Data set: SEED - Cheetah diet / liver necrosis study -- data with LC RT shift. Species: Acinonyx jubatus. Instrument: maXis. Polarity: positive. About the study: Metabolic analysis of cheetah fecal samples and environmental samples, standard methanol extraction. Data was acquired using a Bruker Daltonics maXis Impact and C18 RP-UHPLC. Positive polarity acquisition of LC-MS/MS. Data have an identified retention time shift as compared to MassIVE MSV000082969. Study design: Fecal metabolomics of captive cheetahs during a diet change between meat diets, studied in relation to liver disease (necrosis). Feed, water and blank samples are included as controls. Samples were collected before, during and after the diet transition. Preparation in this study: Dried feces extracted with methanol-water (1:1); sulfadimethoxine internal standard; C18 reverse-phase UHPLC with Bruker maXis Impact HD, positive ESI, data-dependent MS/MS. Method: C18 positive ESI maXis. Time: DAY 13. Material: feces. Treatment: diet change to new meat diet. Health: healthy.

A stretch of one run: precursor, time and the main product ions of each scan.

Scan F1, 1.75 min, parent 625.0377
477.9908 <40>, 540.0067 <109>, 622.0289 <999>, 623.0317 <169>

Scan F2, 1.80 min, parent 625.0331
477.9911 <45>, 540.0059 <114>, 622.0289 <999>, 623.0315 <173>

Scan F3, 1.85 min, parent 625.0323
477.9897 <43>, 540.0067 <116>, 622.0290 <999>, 623.0316 <173>

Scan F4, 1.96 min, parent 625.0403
477.9899 <44>, 540.0069 <119>, 622.0287 <999>, 623.0316 <179>

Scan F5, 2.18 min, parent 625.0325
477.9899 <48>, 540.0067 <114>, 622.0290 <999>, 623.0313 <183>

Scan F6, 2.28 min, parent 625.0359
477.9894 <49>, 540.0065 <129>, 558.0167 <41>, 622.0287 <999>, 623.0308 <173>

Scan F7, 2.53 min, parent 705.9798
582.0106 <58>, 602.0234 <222>, 622.0275 <119>, 644.0083 <999>, 645.0111 <95>, 685.9764 <52>, 705.9793 <422>

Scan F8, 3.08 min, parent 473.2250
116.0713 <130>, 187.1087 <98>, 195.0766 <663>, 196.0808 <50>, 223.0715 <999>, 224.0743 <172>, 232.1449 <53>, 294.1442 <137>, 322.1386 <61>

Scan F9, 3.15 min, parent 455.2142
116.0710 <146>, 161.0714 <51>, 166.0491 <44>, 167.0830 <48>, 195.0770 <782>, 196.0802 <105>, 223.0716 <999>, 224.0741 <187>, 294.1445 <105>, 322.1388 <93>

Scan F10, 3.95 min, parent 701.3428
86.0968 <129>, 104.0528 <244>, 132.1038 <48>, 136.0749 <57>, 159.0585 <268>, 162.0542 <74>, 189.0695 <81>, 201.0684 <84>, 220.1336 <445>, 221.1365 <108>, 222.0947 <60>, 225.1597 <99>, 245.1861 <201>, 248.0732 <56>, 248.1275 <290>, 249.1314 <78>, 267.1160 <361>, 275.1404 <111>, 276.0709 <90>, 293.0955 <999>, 294.0995 <196>, 295.0927 <65>, 302.1573 <109>, 349.2133 <47>, 406.1804 <202>, 407.1834 <74>, 537.2746 <84>, 555.2807 <60>, 698.3709 <77>

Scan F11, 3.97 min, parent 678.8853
70.0667 <92>, 72.0812 <87>, 86.0983 <110>, 136.0756 <86>, 141.0645 <85>, 158.0932 <595>, 175.1197 <110>, 183.1496 <278>, 184.1562 <68>, 186.0874 <999>, 187.0855 <43>, 187.1085 <47>, 197.1291 <45>, 198.0823 <42>, 211.1442 <274>, 212.0997 <52>, 226.1171 <147>, 233.1300 <42>, 240.1378 <76>, 244.1304 <47>, 250.1154 <45>, 257.1598 <134>, 267.1465 <73>, 268.1290 <130>, 269.1360 <59>, 285.1553 <592>, 286.1596 <61>, 295.1393 <68>, 313.1525 <105>, 329.1801 <43>, 374.2105 <87>, 412.2187 <86>, 415.2219 <68>, 536.8107 <203>, 537.3125 <151>

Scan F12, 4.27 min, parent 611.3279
86.0967 <89>, 87.0451 <44>, 120.0819 <45>, 136.0774 <90>, 151.0384 <46>, 157.1350 <188>, 173.1273 <204>, 177.0529 <64>, 179.0711 <111>, 181.0496 <999>, 182.0537 <144>, 185.1277 <90>, 185.1656 <80>, 187.1448 <53>, 197.1213 <47>, 201.1188 <80>, 211.1432 <50>, 227.1040 <76>, 229.1555 <56>, 235.1195 <48>, 242.1490 <145>, 259.1096 <51>, 270.1736 <45>, 326.1703 <44>, 355.2346 <47>, 407.2659 <44>, 414.1978 <57>, 452.1796 <45>, 466.2203 <44>, 499.3000 <75>, 608.3264 <51>, 608.8171 <51>, 611.3217 <222>

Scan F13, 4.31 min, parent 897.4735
86.0981 <83>, 185.0925 <82>, 205.1306 <80>, 233.1687 <120>, 236.1048 <112>, 254.1143 <243>, 261.1635 <125>, 267.1341 <140>, 272.1256 <168>, 289.1554 <77>, 325.1844 <111>, 343.1976 <182>, 353.1844 <475>, 354.1867 <84>, 371.1928 <361>, 372.1995 <118>, 429.2603 <81>, 445.2489 <154>, 454.2336 <117>, 472.2399 <259>, 473.2426 <97>, 532.2761 <169>, 556.2709 <77>, 601.2963 <104>, 613.3339 <211>, 614.3366 <150>, 619.3132 <85>, 631.3481 <228>, 632.3475 <103>, 637.3189 <999>, 638.3240 <350>, 639.3234 <93>, 714.3781 <99>, 732.3915 <105>, 733.4005 <123>, 897.4792 <570>

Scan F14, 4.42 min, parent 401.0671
133.9694 <61>, 255.0651 <999>, 256.0720 <199>, 274.0380 <245>, 283.0422 <177>, 293.0118 <302>, 294.0131 <89>, 301.0378 <50>, 311.0233 <244>, 312.0284 <107>, 329.0339 <435>, 330.0383 <50>, 357.0301 <52>

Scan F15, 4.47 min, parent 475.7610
84.0825 <77>, 86.1011 <52>, 120.0821 <69>, 142.9360 <55>, 146.1182 <116>, 159.0886 <69>, 187.1426 <120>, 189.0224 <52>, 199.1838 <145>, 229.1549 <51>, 271.0601 <999>, 272.0639 <222>, 279.1347 <84>, 443.0769 <57>

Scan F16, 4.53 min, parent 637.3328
86.0994 <43>, 120.0828 <141>, 180.1020 <64>, 212.1024 <46>, 303.1638 <42>, 324.1393 <48>, 342.1467 <59>, 343.1466 <53>, 345.1451 <999>, 346.1465 <171>, 359.1743 <53>, 387.1246 <55>, 389.1467 <47>, 470.2224 <43>, 472.2469 <43>, 512.2105 <47>, 514.2151 <57>, 515.2234 <52>, 536.2438 <94>, 542.2543 <86>, 602.0144 <42>, 635.2867 <62>

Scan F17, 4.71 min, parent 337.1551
145.1043 <57>, 147.1155 <48>, 159.1174 <60>, 171.1153 <45>, 179.0015 <46>, 219.9996 <48>, 279.0786 <72>, 280.0832 <51>, 281.1003 <46>, 293.0934 <80>, 294.1019 <94>, 295.1011 <87>, 302.1601 <57>, 309.1229 <97>, 321.1253 <113>, 322.1324 <336>, 323.1343 <124>, 337.1536 <999>

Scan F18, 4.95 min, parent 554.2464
148.0070 <28>, 413.2735 <10>, 445.2311 <10>, 484.2480 <11>, 500.2004 <25>, 518.2218 <27>, 519.2510 <9>, 520.2650 <13>, 536.2361 <131>, 537.2400 <45>, 538.2371 <11>, 551.3504 <34>, 552.3628 <14>, 554.2454 <999>

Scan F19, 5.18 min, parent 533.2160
142.9390 <999>, 144.9341 <68>, 160.9504 <59>, 355.2628 <58>, 413.2654 <271>, 414.2711 <65>, 417.2342 <60>, 435.2509 <43>, 531.3603 <49>, 533.2139 <150>

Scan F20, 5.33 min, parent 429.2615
109.1005 <45>, 119.0873 <51>, 121.1006 <45>, 159.1175 <91>, 253.1929 <58>, 413.3057 <58>, 427.2434 <261>, 429.2593 <999>

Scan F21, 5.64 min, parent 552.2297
149.1329 <62>, 163.1471 <61>, 175.1486 <73>, 201.1634 <75>, 349.0663 <49>, 357.2813 <42>, 395.2276 <759>, 396.2303 <191>, 413.2371 <986>, 414.2398 <303>, 431.2484 <396>, 432.2474 <104>, 449.2604 <88>, 450.2626 <49>, 493.1929 <999>, 494.1957 <326>, 495.1921 <79>, 511.2028 <813>, 512.2064 <231>, 513.2036 <93>, 529.2122 <422>, 530.2137 <93>, 531.2169 <62>

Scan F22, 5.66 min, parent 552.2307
107.0867 <43>, 161.1329 <46>, 163.1477 <45>, 357.2783 <63>, 395.2265 <718>, 396.2314 <205>, 397.2319 <52>, 413.2375 <999>, 414.2392 <184>, 431.2453 <299>, 432.2505 <88>, 449.2545 <68>, 493.1926 <748>, 494.1984 <253>, 495.1965 <93>, 511.2035 <902>, 512.2058 <214>, 513.2082 <106>, 529.2142 <639>, 530.2148 <166>, 531.2182 <79>, 547.2208 <145>, 548.2327 <54>

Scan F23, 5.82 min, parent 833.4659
425.2220 <17>, 833.4645 <999>

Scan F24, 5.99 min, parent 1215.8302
823.5392 <999>, 824.5428 <502>, 825.5458 <146>

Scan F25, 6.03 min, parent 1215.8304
435.2489 <355>, 436.2529 <106>, 819.5069 <735>, 820.5117 <866>, 821.5193 <999>, 822.5258 <492>, 823.5256 <202>, 824.5244 <77>, 825.5250 <292>, 826.5280 <147>, 827.5307 <52>

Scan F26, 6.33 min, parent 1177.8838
339.2689 <59>, 357.2795 <999>, 358.2829 <262>, 375.2899 <191>, 376.2934 <51>, 785.5926 <164>, 786.5959 <92>

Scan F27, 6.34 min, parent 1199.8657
415.2827 <999>, 416.2860 <259>, 417.2893 <41>, 433.2929 <131>, 807.5746 <188>, 808.5778 <105>

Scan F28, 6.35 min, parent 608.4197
221.1541 <43>, 339.2689 <46>, 357.2796 <999>, 358.2823 <286>, 413.2374 <89>, 431.2469 <369>, 432.2501 <98>, 449.2569 <374>, 450.2618 <108>, 467.2686 <148>, 468.2707 <41>

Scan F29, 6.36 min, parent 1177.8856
339.2690 <91>, 357.2798 <999>, 358.2829 <383>, 359.2862 <46>, 375.2899 <249>, 376.2930 <65>, 785.5930 <180>, 786.5967 <99>

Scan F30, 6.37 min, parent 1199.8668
413.2668 <191>, 414.2701 <55>, 415.2826 <999>, 416.2861 <259>, 417.2893 <42>, 433.2932 <131>, 807.5743 <174>, 808.5778 <91>

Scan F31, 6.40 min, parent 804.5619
357.2795 <101>, 413.2670 <999>, 414.2704 <247>, 415.2817 <309>, 416.2858 <52>

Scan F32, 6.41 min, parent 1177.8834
339.2692 <59>, 355.2637 <65>, 357.2794 <999>, 358.2831 <273>, 373.2736 <72>, 375.2897 <157>, 785.5904 <76>, 786.5919 <44>

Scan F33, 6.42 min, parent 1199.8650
413.2671 <999>, 414.2700 <279>, 415.2821 <921>, 416.2852 <241>, 417.2897 <52>, 433.2930 <117>, 807.5728 <160>, 808.5771 <76>

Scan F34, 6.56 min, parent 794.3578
129.0716 <52>, 292.2085 <126>, 293.2079 <57>, 352.2264 <73>, 674.3189 <225>, 675.3340 <70>, 734.3281 <158>, 735.3292 <68>, 794.3563 <999>

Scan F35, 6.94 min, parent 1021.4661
109.0282 <42>, 169.0499 <43>, 213.0071 <42>, 261.0254 <56>, 285.0308 <110>, 345.0486 <41>, 399.0697 <45>, 401.0830 <41>, 459.0783 <113>, 477.0886 <162>, 488.2415 <54>, 519.0995 <97>, 874.4351 <48>, 915.4476 <122>, 916.4435 <83>, 933.4490 <371>, 934.4555 <130>, 935.4564 <69>, 959.4967 <988>, 960.5010 <642>, 961.4995 <323>, 962.5096 <72>, 975.4620 <999>, 976.4662 <656>, 977.4817 <123>, 978.4670 <91>, 1017.4571 <110>, 1018.4551 <85>, 1019.4608 <122>, 1021.4698 <109>

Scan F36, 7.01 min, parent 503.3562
104.1100 <18>, 140.9964 <22>, 443.2538 <26>, 501.3567 <291>, 503.3545 <999>

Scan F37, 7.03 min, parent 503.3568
420.2155 <24>, 501.3564 <223>, 503.3559 <999>

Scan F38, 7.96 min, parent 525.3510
523.3307 <30>, 525.3503 <999>

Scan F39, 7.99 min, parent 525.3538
525.3529 <999>, 525.8517 <487>

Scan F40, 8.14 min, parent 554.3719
69.0710 <36>, 117.0546 <39>, 299.1932 <41>, 554.3694 <999>
